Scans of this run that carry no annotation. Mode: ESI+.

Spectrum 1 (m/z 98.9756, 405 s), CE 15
74.0030 / 43
74.0320 / 50
74.0734 / 100
92.4475 / 68

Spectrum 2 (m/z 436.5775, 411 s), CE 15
69.0686 / 4
72.0465 / 5
77.0391 / 13
88.0227 / 8
97.0273 / 11
105.0348 / 76
132.0489 / 11
133.0559 / 4
136.0625 / 58
137.0639 / 5
142.0869 / 7
159.0586 / 6
165.0357 / 4
181.9982 / 9
184.0972 / 5
188.0024 / 4
229.9023 / 5
233.8000 / 8
237.2474 / 4
243.0942 / 5
248.8427 / 12
261.1265 / 100
262.1340 / 13
266.3274 / 5
284.7560 / 5
287.8250 / 6
316.8955 / 4
323.3052 / 10
353.8282 / 6
365.1535 / 5
365.1635 / 8
369.8461 / 4
375.8046 / 5
394.8047 / 7
423.2290 / 4
434.9033 / 5

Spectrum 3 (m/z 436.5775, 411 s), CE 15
72.0451 / 3
77.0393 / 23
88.0186 / 4
98.0237 / 3
105.0336 / 45
106.0370 / 3
114.0361 / 5
119.0369 / 10
132.0477 / 16
136.0633 / 66
141.0260 / 3
141.0494 / 3
142.0877 / 5
176.9933 / 3
184.1002 / 3
229.1843 / 5
243.1163 / 19
244.1209 / 11
249.1597 / 4
261.1274 / 100
262.1270 / 6
263.0839 / 4
263.1385 / 7
264.1333 / 3
282.2733 / 6
293.1020 / 5
312.0476 / 4
325.0831 / 4
330.0611 / 4
333.1309 / 3
341.0979 / 4
372.6505 / 4
384.2278 / 3
390.0096 / 4
410.0279 / 4
428.0364 / 13

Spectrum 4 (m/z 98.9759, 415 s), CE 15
59.8230 / 60
64.6455 / 42
77.4740 / 42
81.0023 / 100
85.2258 / 72
86.1345 / 100
93.9278 / 62

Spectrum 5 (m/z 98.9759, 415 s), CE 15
74.2428 / 100
77.9624 / 97

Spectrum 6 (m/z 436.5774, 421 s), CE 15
52.9921 / 27
63.9562 / 16
72.0443 / 33
105.0337 / 56
113.0584 / 15
114.0385 / 15
136.0607 / 93
136.0659 / 68
136.9079 / 41
141.0507 / 12
142.0876 / 11
143.0228 / 10
178.0525 / 28
178.8829 / 54
179.1844 / 15
183.1173 / 24
196.9515 / 9
216.9413 / 23
244.1209 / 8
261.1251 / 100
262.1298 / 45
262.1410 / 8
263.0843 / 30
264.0483 / 23
270.1940 / 9
275.8620 / 41
287.0040 / 23
287.3044 / 43
337.3939 / 14
354.3235 / 23
365.1554 / 8
372.3810 / 10
419.2699 / 13
428.0508 / 22
428.2386 / 9

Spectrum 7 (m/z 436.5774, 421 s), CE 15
77.0386 / 4
82.9332 / 6
105.0333 / 25
113.0605 / 8
114.0353 / 7
124.0806 / 20
125.0715 / 12
129.9530 / 6
131.0903 / 5
136.0634 / 32
185.1003 / 4
195.8508 / 6
202.0538 / 5
206.0871 / 4
243.1154 / 15
261.1259 / 100
262.1289 / 11
263.0840 / 12
264.0840 / 3
296.1718 / 3
301.2930 / 5
304.2080 / 8
312.0539 / 7
332.0493 / 4
333.0841 / 5
341.0894 / 4
348.9208 / 5
352.8895 / 3
392.8974 / 3
400.0020 / 7
402.1845 / 8
411.8650 / 6
420.9744 / 4

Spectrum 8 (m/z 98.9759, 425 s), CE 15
52.8302 / 29
65.1034 / 74
69.7106 / 45
72.4678 / 32
73.8684 / 100
92.3403 / 62

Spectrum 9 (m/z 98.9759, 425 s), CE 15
50.9886 / 100

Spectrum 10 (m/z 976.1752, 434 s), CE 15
105.0342 / 13
126.0683 / 6
185.0972 / 6
200.0546 / 11
202.0097 / 4
245.2686 / 5
263.0861 / 4
283.9411 / 5
290.0425 / 4
307.0826 / 4
352.3730 / 4
365.1520 / 100
366.1576 / 22
367.1580 / 5
391.8078 / 4
402.0930 / 5
413.0729 / 10
419.0995 / 5
442.1103 / 9
449.9060 / 5
455.0475 / 6
461.1753 / 5
532.0606 / 22
533.0653 / 6
589.3657 / 4
612.0292 / 4
707.9224 / 5
853.3703 / 4
876.9111 / 4
878.0851 / 5
889.9909 / 4
893.2167 / 6
917.5338 / 5
920.6993 / 5
923.5255 / 6
976.1707 / 29

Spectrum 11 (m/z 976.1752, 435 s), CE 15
105.0334 / 26
136.0627 / 7
157.0305 / 4
201.0552 / 10
203.0797 / 4
212.9244 / 3
263.0848 / 24
276.2956 / 4
323.0769 / 4
323.2437 / 3
362.6938 / 4
365.1534 / 100
366.1494 / 17
366.1567 / 18
367.1574 / 12
397.0181 / 3
401.3772 / 4
423.7930 / 4
434.0863 / 4
463.1329 / 6
493.1932 / 10
532.0519 / 6
532.0674 / 17
533.0664 / 8
594.7581 / 5
615.3212 / 6
621.1089 / 5
695.4163 / 6
726.1308 / 5
743.1384 / 6
762.5468 / 8
766.8631 / 3
912.1764 / 3
924.5366 / 11
936.0679 / 3
976.1743 / 54

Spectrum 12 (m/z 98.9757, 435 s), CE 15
51.8563 / 83
53.6623 / 28
56.1126 / 27
57.7633 / 17
67.3229 / 100
67.4104 / 41
72.6199 / 29
72.9988 / 28
75.4339 / 15
77.1990 / 46
81.6860 / 17
82.0400 / 17
92.9413 / 32

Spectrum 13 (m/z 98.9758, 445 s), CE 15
61.0146 / 100
62.9668 / 31
76.1055 / 51

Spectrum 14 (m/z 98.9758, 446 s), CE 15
50.1708 / 94
51.0655 / 100

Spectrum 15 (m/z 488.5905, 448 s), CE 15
77.0379 / 46
78.8758 / 20
81.1082 / 20
96.0555 / 34
97.0287 / 27
104.0487 / 31
105.0304 / 28
105.0341 / 100
106.0368 / 21
127.9094 / 42
130.0303 / 19
136.0628 / 97
142.0880 / 37
157.8643 / 26
182.0512 / 31
229.0262 / 25
257.0440 / 28
261.1284 / 44
261.9827 / 69
262.1336 / 31
275.8693 / 24
293.7901 / 32
302.8489 / 78
312.2051 / 23
315.7293 / 23
323.2205 / 38
328.9938 / 34
343.1554 / 81
348.8423 / 21
362.8912 / 26
365.1502 / 26
367.1438 / 23
402.4484 / 23
426.6700 / 19
445.9327 / 33
474.5490 / 32

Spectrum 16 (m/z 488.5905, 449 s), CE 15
77.0384 / 18
80.0572 / 16
88.0208 / 10
102.0367 / 11
105.0334 / 53
130.1540 / 7
136.0613 / 100
142.0870 / 28
153.0763 / 9
157.0307 / 15
162.1404 / 9
165.0354 / 19
168.9688 / 13
175.0513 / 31
178.1794 / 12
185.1622 / 29
203.1180 / 20
240.0877 / 18
244.1107 / 8
246.1063 / 9
261.1300 / 63
262.1339 / 9
262.1946 / 9
271.2962 / 13
273.7294 / 16
284.1640 / 12
308.0733 / 7
310.0017 / 37
340.0993 / 29
365.1562 / 42
431.4326 / 8
433.5007 / 13
451.8135 / 8
461.1666 / 10
461.3450 / 27
481.4981 / 11

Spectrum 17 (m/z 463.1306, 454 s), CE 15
77.0388 / 5
105.0335 / 34
107.0342 / 3
114.0355 / 11
123.0688 / 6
124.0775 / 7
143.0901 / 3
154.0856 / 4
165.0361 / 3
179.0908 / 8
195.8274 / 3
210.2185 / 4
221.0427 / 11
243.1160 / 27
261.1310 / 11
263.0865 / 10
263.1185 / 7
321.1290 / 3
344.8972 / 6
347.1342 / 3
358.3576 / 4
361.2795 / 7
365.1552 / 100
366.1526 / 7
366.1599 / 7
367.1476 / 11
367.1600 / 7
418.9760 / 3
443.9149 / 6
444.7801 / 10
445.3604 / 3

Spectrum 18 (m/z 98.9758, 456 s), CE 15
56.3404 / 73
78.9269 / 100
86.1665 / 36
89.0415 / 17
89.6248 / 75
92.0311 / 71

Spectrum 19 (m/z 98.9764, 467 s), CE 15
56.9827 / 86
79.0853 / 91
87.9254 / 82
93.0420 / 95
98.9791 / 100

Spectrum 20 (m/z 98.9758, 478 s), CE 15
54.9085 / 20
62.9652 / 48
69.0165 / 12
82.9367 / 51
84.0668 / 100
86.1159 / 17
93.8808 / 13
95.8584 / 10
96.0346 / 17

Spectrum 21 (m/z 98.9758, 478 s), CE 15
88.6662 / 100

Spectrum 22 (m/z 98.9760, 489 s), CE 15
52.9801 / 53
52.9846 / 53
53.9647 / 81
58.9253 / 30
58.9861 / 15
60.8876 / 44
60.9282 / 26
64.0713 / 29
71.9818 / 15
73.9324 / 100
76.8770 / 37
81.9242 / 14
89.8998 / 16

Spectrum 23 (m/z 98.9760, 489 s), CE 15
57.4996 / 100
88.7395 / 69
94.2494 / 46

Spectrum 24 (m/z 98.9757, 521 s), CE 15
53.9482 / 14
54.0347 / 7
56.9672 / 92
58.8874 / 8
58.9341 / 11
58.9908 / 48
59.9837 / 25
60.9422 / 26
61.0219 / 100
61.9590 / 20
63.8839 / 27
63.9034 / 36
67.9982 / 26
71.1017 / 28
77.0369 / 12
78.0091 / 10
80.0625 / 13
90.0086 / 71
90.0398 / 7
92.1024 / 15
92.9591 / 11
93.9354 / 41
93.9724 / 13
96.0481 / 8

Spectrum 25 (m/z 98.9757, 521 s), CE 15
52.3707 / 100
56.2978 / 26
57.3042 / 38
79.7655 / 14
88.8202 / 26

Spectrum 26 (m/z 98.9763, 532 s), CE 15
50.0739 / 19
50.9652 / 21
51.0802 / 15
52.0279 / 7
53.0180 / 31
54.0272 / 12
60.9821 / 13
61.0514 / 100
61.9654 / 15
63.9329 / 20
63.9578 / 22
67.0503 / 24
69.9015 / 7
72.1054 / 10
73.8875 / 11
74.8816 / 7
80.1022 / 20
82.9189 / 10
83.9106 / 10
85.0484 / 15
88.9625 / 10
91.9302 / 12
93.8828 / 54
94.9458 / 28
95.0122 / 10

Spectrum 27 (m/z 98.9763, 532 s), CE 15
52.8066 / 80
54.8801 / 100
70.5535 / 82
83.0241 / 38
85.5074 / 58
96.7060 / 62

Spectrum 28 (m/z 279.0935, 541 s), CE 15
60.9439 / 21
61.9078 / 18
63.9391 / 16
68.9303 / 18
70.9019 / 25
74.1045 / 31
91.9907 / 30
96.1030 / 14
103.8924 / 21
104.1220 / 25
107.9267 / 22
110.0529 / 15
113.0384 / 29
114.0806 / 23
115.9369 / 18
118.8472 / 20
120.0822 / 24
122.8982 / 15
125.1440 / 20
128.1208 / 16
128.8321 / 16
134.1418 / 17
152.9357 / 16
158.9262 / 16
169.8657 / 16
187.2159 / 24
188.9387 / 14
201.0467 / 100
210.2024 / 15
228.1566 / 17
235.7356 / 33
237.9353 / 17
241.2642 / 18
262.0373 / 15
273.8416 / 16
279.0939 / 25

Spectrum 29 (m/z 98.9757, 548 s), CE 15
52.9345 / 7
54.0439 / 21
54.9214 / 14
54.9416 / 7
56.9391 / 26
59.0055 / 9
59.9189 / 13
62.0029 / 24
62.0556 / 5
66.9885 / 9
67.0351 / 17
67.0519 / 8
68.9526 / 12
70.0581 / 25
71.9153 / 10
71.9281 / 10
72.0349 / 11
76.0122 / 15
78.9205 / 12
80.8822 / 13
80.9706 / 42
81.9510 / 10
81.9942 / 26
83.8826 / 66
83.9707 / 25
84.1174 / 21
84.9163 / 35
86.9387 / 31
89.0596 / 45
90.8585 / 11
90.9732 / 8
91.8886 / 36
92.8591 / 100
92.9623 / 24
95.0478 / 23
95.8603 / 7

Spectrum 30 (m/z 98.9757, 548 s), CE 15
52.1968 / 100
59.4584 / 48
69.0888 / 34
69.6142 / 27
83.1364 / 32
96.4601 / 60

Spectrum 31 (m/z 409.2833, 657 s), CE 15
79.9238 / 48
85.0776 / 71
89.9246 / 33
92.0581 / 38
98.0166 / 41
108.0460 / 42
108.1204 / 66
114.0378 / 100
121.0133 / 42
140.1026 / 31
147.8788 / 34
168.0228 / 45
182.9834 / 51
213.1593 / 31
214.8154 / 33
219.2180 / 31
220.9872 / 30
228.7876 / 47
274.0587 / 33
283.8104 / 34
296.3545 / 55
299.6784 / 32
301.7689 / 37
302.7266 / 43
316.1772 / 55
320.7382 / 31
335.2798 / 63
344.7182 / 37
365.3680 / 75
366.2487 / 55
369.0036 / 70
371.1603 / 41
372.9659 / 29
373.8627 / 44
378.0750 / 44
380.3894 / 58

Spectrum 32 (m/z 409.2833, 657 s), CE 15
167.9618 / 51
208.1848 / 40
209.1182 / 21
230.2898 / 48
235.1568 / 22
248.0997 / 25
264.3154 / 22
338.1732 / 36
351.2779 / 58
388.9589 / 42
399.2112 / 34
402.8003 / 28
402.8642 / 27
406.6744 / 69
409.2820 / 100

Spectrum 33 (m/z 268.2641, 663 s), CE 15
83.0145 / 16
160.1340 / 9
208.0303 / 36
210.1831 / 11
216.1246 / 10
248.1322 / 12
252.1738 / 13
268.2645 / 100

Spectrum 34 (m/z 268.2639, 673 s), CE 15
78.9866 / 18
123.1213 / 70
124.1113 / 16
151.0402 / 15
240.2266 / 31
268.2625 / 100

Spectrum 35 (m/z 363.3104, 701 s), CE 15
54.9433 / 63
61.9925 / 43
62.0342 / 51
64.0646 / 45
81.0714 / 53
92.9388 / 100
109.0892 / 74
116.0298 / 97
119.1576 / 53
129.9956 / 74
153.9091 / 53
155.8770 / 76
170.0615 / 45
179.9845 / 71
182.9872 / 55
187.0228 / 43
193.9073 / 49
203.8074 / 46
217.2086 / 59
226.0979 / 62
227.1239 / 47
240.7317 / 47
248.0770 / 62
249.9054 / 62
256.9741 / 61
258.0769 / 43
265.1165 / 49
280.9836 / 74
290.7451 / 49
290.7569 / 62
300.2604 / 45
320.8022 / 51
333.3410 / 70
335.2482 / 80
342.7060 / 43
344.7626 / 45

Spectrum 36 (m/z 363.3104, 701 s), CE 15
63.9987 / 40
80.0645 / 31
91.0566 / 52
126.8367 / 46
158.0834 / 44
168.1574 / 48
240.2321 / 46
253.0990 / 56
267.1132 / 32
280.1219 / 60
285.0576 / 30
306.1908 / 82
307.2054 / 46
320.2896 / 62
323.0778 / 86
336.1787 / 78
342.0645 / 38
349.7414 / 74
361.0303 / 100

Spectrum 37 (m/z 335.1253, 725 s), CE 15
53.9628 / 48
61.0924 / 40
67.9548 / 49
78.9847 / 38
95.9714 / 54
102.9641 / 100
112.0446 / 49
113.9358 / 44
114.9562 / 63
124.9506 / 38
135.8461 / 38
185.9160 / 47
186.8510 / 49
187.1005 / 49
197.2454 / 54
201.0883 / 40
201.9942 / 38
202.8044 / 54
208.2482 / 40
222.1374 / 69
229.1397 / 47
253.1946 / 49
260.2881 / 37
276.7776 / 66
279.0431 / 67
286.0246 / 46
287.2153 / 45
296.8581 / 59
315.2307 / 40
315.7533 / 45
319.8722 / 47
320.8493 / 38
322.7367 / 85
322.7990 / 76
325.2874 / 57
335.1256 / 99

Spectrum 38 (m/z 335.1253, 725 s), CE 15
59.0863 / 32
97.0855 / 36
99.1086 / 55
104.8998 / 55
196.8448 / 64
201.2471 / 34
231.1905 / 66
241.2270 / 47
279.1826 / 43
280.0964 / 32
282.1339 / 87
293.7064 / 72
305.2581 / 100
324.9060 / 38
327.0631 / 32
327.2692 / 43
332.6775 / 43
335.1262 / 32

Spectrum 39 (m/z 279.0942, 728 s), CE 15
83.0491 / 11
91.0483 / 6
107.0853 / 6
108.9296 / 4
113.0874 / 5
121.0175 / 3
122.9981 / 3
127.9564 / 5
128.0639 / 4
133.0181 / 10
171.0371 / 5
172.0397 / 5
173.0473 / 5
173.0535 / 9
191.1832 / 4
200.9721 / 3
201.0467 / 100
201.2154 / 5
202.0503 / 3
230.1116 / 3
232.1126 / 11
253.9295 / 3
263.2109 / 3
264.2189 / 10
265.2238 / 3
279.0963 / 87

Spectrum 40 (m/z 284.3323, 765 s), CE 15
69.9399 / 3
77.0431 / 5
83.0163 / 5
89.0177 / 5
92.0491 / 6
96.0902 / 4
101.0364 / 4
102.9952 / 3
123.0326 / 4
129.0652 / 5
129.1124 / 6
137.0358 / 4
137.8943 / 6
142.9501 / 5
158.1808 / 4
177.8867 / 7
179.2166 / 16
185.1198 / 7
187.9803 / 7
191.9407 / 10
200.9180 / 4
208.0624 / 3
219.0521 / 4
225.2409 / 3
236.7435 / 4
238.2661 / 4
239.8129 / 7
240.2287 / 10
245.8151 / 3
246.7582 / 4
248.7325 / 4
255.8297 / 7
263.7307 / 8
273.1499 / 4
279.7812 / 6
284.3321 / 100

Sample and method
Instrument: Waters SYNAPT G2-S
